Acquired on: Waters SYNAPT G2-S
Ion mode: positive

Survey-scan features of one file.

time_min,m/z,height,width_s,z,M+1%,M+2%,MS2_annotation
1.85,285.144,2.0e4,16,-,-,-,
1.85,274.165,1.4e4,21,-,-,-,
1.85,243.134,1.1e4,12,-,-,-,
1.85,229.119,1.0e4,29,-,-,-,
1.85,194.118,7.9e3,17,-,-,-,
1.85,196.097,7.6e3,33,-,-,-,
1.85,269.150,6.6e3,38,-,-,-,
1.85,164.108,4.8e3,17,-,-,-,
1.91,207.111,1.5e5,24,-,-,-,
1.91,126.092,1.4e5,12,-,-,-,
1.91,185.129,1.2e5,38,-,-,-,
1.91,132.045,6.7e4,12,1,10,-,
1.91,211.058,4.6e4,16,-,-,-,
1.91,302.196,3.6e4,12,-,-,-,
1.91,132.102,3.4e4,21,-,-,-,
1.91,130.051,2.7e4,16,-,-,-,
1.91,272.057,2.5e4,21,-,-,-,
1.91,151.039,2.4e4,16,-,-,-,
1.91,152.071,1.9e4,16,-,-,-,
1.91,380.095,1.8e4,24,-,-,-,
1.91,213.124,1.5e4,16,-,-,-,
1.91,277.118,1.0e4,16,-,-,-,
1.91,367.064,9.8e3,12,-,-,-,
1.91,255.135,9.8e3,16,-,-,-,
1.91,197.093,9.7e3,21,-,-,-,
1.91,283.128,8.9e3,26,-,-,-,
1.91,267.134,8.8e3,24,-,-,-,
1.91,143.071,8.5e3,26,-,-,-,
1.91,198.113,6.1e3,21,-,-,-,
1.91,264.087,5.9e3,29,-,-,-,
1.91,195.113,5.9e3,38,-,-,-,
1.91,204.067,5.7e3,24,-,-,-,
1.91,237.125,5.5e3,21,-,-,-,
1.91,243.083,5.4e3,21,-,-,-,
1.91,238.108,5.3e3,26,-,-,-,
1.91,111.045,5.2e3,29,-,-,-,
1.91,172.097,5.0e3,21,-,-,-,
1.91,151.087,4.7e3,12,-,-,-,
1.99,162.056,2.8e5,14,-,-,-,C9H8NO2+
1.99,385.147,8.2e4,17,-,-,-,
1.99,317.121,3.0e4,17,-,-,-,
1.99,235.108,2.8e4,17,-,-,-,
1.99,147.045,2.7e4,14,-,-,-,
1.99,313.086,2.4e4,26,-,-,-,
1.99,136.062,2.4e4,21,-,-,-,
1.99,281.150,2.1e4,21,-,-,-,
1.99,150.056,1.7e4,21,-,-,-,
1.99,208.043,1.4e4,21,-,-,-,
1.99,188.072,1.3e4,17,-,-,-,
1.99,134.061,1.2e4,17,-,-,-,
1.99,325.127,9.9e3,17,-,-,-,
1.99,136.076,9.1e3,26,-,-,-,
1.99,225.073,7.0e3,33,-,-,-,
1.99,190.087,6.1e3,17,-,-,-,
1.99,183.113,6.0e3,26,-,-,-,
1.99,326.160,5.7e3,21,-,-,-,
1.99,240.087,5.3e3,38,-,-,-,
1.99,122.061,5.2e3,21,-,-,-,
1.99,345.116,4.8e3,17,-,-,-,
1.99,119.050,4.8e3,21,-,-,-,
1.99,164.071,4.6e3,62,-,-,-,
1.99,255.085,4.5e3,29,-,-,-,
1.99,211.108,4.4e3,42,-,-,-,
2.05,295.129,6.8e4,17,-,-,-,
2.05,209.129,1.6e4,21,-,-,-,
2.05,210.113,1.5e4,17,-,-,-,
2.05,153.055,1.4e4,33,-,-,-,
2.05,439.158,1.3e4,12,1,24,-,
2.05,333.115,1.1e4,29,-,-,-,
2.05,427.158,9.4e3,12,-,-,-,
2.05,425.142,9.0e3,17,-,-,-,
2.05,387.162,7.8e3,17,-,-,-,
2.05,165.055,7.6e3,29,-,-,-,
2.05,327.141,7.5e3,12,-,-,-,
2.05,125.060,6.0e3,24,-,-,-,
2.05,411.127,5.9e3,24,-,-,-,
2.05,195.065,5.9e3,21,-,-,-,
2.05,403.158,5.6e3,17,-,-,-,
2.05,193.050,5.6e3,24,-,-,-,
2.05,274.110,5.1e3,24,-,-,-,
2.05,194.082,4.8e3,38,-,-,-,
2.14,146.061,4.7e4,17,-,-,-,
2.14,197.129,1.5e4,17,-,-,-,
2.14,179.071,1.4e4,21,-,-,-,
2.14,192.066,1.2e4,12,-,-,-,
2.14,342.192,1.1e4,29,-,-,-,
2.14,393.079,1.1e4,21,-,-,-,
2.14,116.071,1.0e4,43,-,-,-,
2.14,144.081,6.2e3,38,-,-,-,
2.14,205.097,5.5e3,38,-,-,-,
2.14,197.080,5.3e3,63,-,-,-,
2.20,395.095,1.3e5,13,1,16,-,
2.20,330.192,5.4e4,12,-,-,-,
2.20,219.063,4.0e4,17,-,-,-,
2.20,220.061,2.9e4,29,-,-,-,
2.20,399.127,2.4e4,17,1,20,-,
2.20,397.110,2.4e4,38,-,-,-,
2.20,137.060,1.9e4,17,-,-,-,
2.20,133.102,1.6e4,17,-,-,-,
2.20,149.060,1.6e4,21,-,-,-,
2.20,119.086,8.2e3,17,-,-,-,
2.20,276.126,7.0e3,29,-,-,-,
2.20,209.080,6.6e3,29,-,-,-,
2.20,174.056,6.4e3,26,-,-,-,
2.20,131.050,6.3e3,34,-,-,-,
2.20,163.076,5.6e3,21,-,-,-,
2.20,223.133,5.1e3,21,-,-,-,
2.20,181.086,5.1e3,24,-,-,-,
2.20,379.099,4.9e3,29,-,-,-,
2.20,105.071,4.7e3,46,-,-,-,
2.28,130.051,9.8e5,12,-,-,-,
2.28,265.119,6.1e5,29,-,-,-,
2.28,118.066,3.2e5,12,-,-,-,
2.28,248.092,1.7e5,12,-,-,-,
2.28,136.076,1.4e5,16,-,-,-,
2.28,129.067,1.2e5,12,-,-,-,
2.28,247.108,1.0e5,21,-,-,-,
2.28,147.077,6.6e4,16,-,-,-,
2.28,219.113,3.1e4,21,-,-,-,
2.28,220.097,2.3e4,12,-,-,-,
2.28,255.103,1.2e4,29,-,-,-,
2.28,123.045,9.7e3,16,-,-,-,
2.28,145.030,8.4e3,41,-,-,-,
2.34,319.127,3.9e5,17,-,-,-,
2.34,243.134,6.0e4,17,-,-,-,
2.34,279.134,4.6e4,29,-,-,-,
2.34,383.131,4.5e4,17,1,19,-,
2.34,226.107,2.8e4,38,-,-,-,
2.34,340.176,2.6e4,16,1,19,-,
2.34,258.170,1.7e4,12,-,-,-,
2.34,229.105,1.6e4,17,-,-,-,
2.34,301.117,1.4e4,29,-,-,-,
2.34,267.121,1.3e4,29,-,-,-,
2.34,470.202,1.3e4,21,-,-,-,
2.34,192.103,1.2e4,21,-,-,-,
2.34,225.124,1.1e4,21,-,-,-,
2.34,221.079,1.1e4,29,-,-,-,
2.34,441.174,8.7e3,21,-,-,-,
2.34,181.098,7.6e3,21,-,-,-,
2.34,395.131,7.3e3,17,-,-,-,
2.34,156.102,7.1e3,16,-,-,-,
2.34,183.101,5.7e3,17,-,-,-,
2.34,467.188,5.5e3,38,-,-,-,
2.34,359.131,5.0e3,58,-,-,-,
2.34,265.142,4.7e3,21,-,-,-,
2.34,332.076,4.4e3,17,-,-,-,
2.40,337.053,5.9e4,17,-,-,-,
2.40,130.066,5.7e4,24,1,10,-,
2.40,283.115,5.6e4,16,-,-,-,
2.40,121.029,3.3e4,16,-,-,-,
2.40,177.055,2.0e4,33,-,-,-,
2.40,199.021,1.8e4,16,-,-,-,
2.40,425.177,1.4e4,21,1,21,-,
2.40,326.197,1.4e4,16,-,-,-,
2.40,297.061,1.2e4,26,-,-,-,
2.40,217.033,9.3e3,33,-,-,-,
2.40,223.095,8.4e3,29,-,-,-,
2.40,280.119,8.0e3,29,-,-,-,
2.40,318.227,7.0e3,12,-,-,-,
2.40,371.131,6.7e3,29,-,-,-,
2.40,316.212,5.8e3,21,-,-,-,
2.40,311.146,5.2e3,75,-,-,-,
2.40,298.071,4.8e3,21,-,-,-,
2.40,350.087,4.5e3,38,-,-,-,
2.48,302.196,8.2e4,17,1,16,-,
2.48,367.136,3.3e4,17,-,-,-,
2.48,381.116,2.2e4,17,1,20,-,
2.48,239.089,2.2e4,17,-,-,-,
2.48,235.131,1.6e4,26,-,-,-,
2.48,269.136,1.2e4,17,-,-,-,
2.48,427.193,1.1e4,26,-,-,-,
2.48,191.106,8.5e3,25,-,-,-,
2.48,297.144,7.6e3,29,-,-,-,
2.48,135.117,6.5e3,21,-,-,-,
2.48,205.085,5.4e3,29,-,-,-,
2.54,225.110,2.8e5,17,-,-,-,
2.54,135.044,1.7e5,21,-,-,-,
2.54,369.152,1.2e5,17,-,-,-,
2.54,328.212,3.4e4,25,1,20,-,
2.54,260.186,3.1e4,12,-,-,-,
2.54,146.060,2.1e4,17,-,-,-,
2.54,443.190,1.2e4,38,-,-,-,
2.54,107.050,1.2e4,21,-,-,-,
2.54,149.097,9.6e3,22,-,-,-,
2.54,193.121,6.2e3,17,-,-,-,
2.54,309.131,5.9e3,29,-,-,-,
2.54,249.111,5.4e3,24,-,-,-,
2.54,277.107,5.0e3,24,-,-,-,
2.54,247.093,5.0e3,17,-,-,-,
2.54,279.086,4.6e3,45,-,-,-,
2.54,263.090,4.4e3,21,-,-,-,
2.62,211.144,8.6e4,22,-,-,-,
2.62,288.085,5.3e4,13,-,-,-,
2.62,237.074,4.3e4,17,-,-,-,
2.62,387.126,2.2e4,17,-,-,-,
2.62,423.162,8.7e3,25,1,31,-,
2.62,357.116,7.4e3,34,-,-,-,
2.62,266.103,7.4e3,17,-,-,-,
2.62,295.152,5.1e3,25,-,-,-,
2.68,374.084,5.8e4,13,1,16,-,
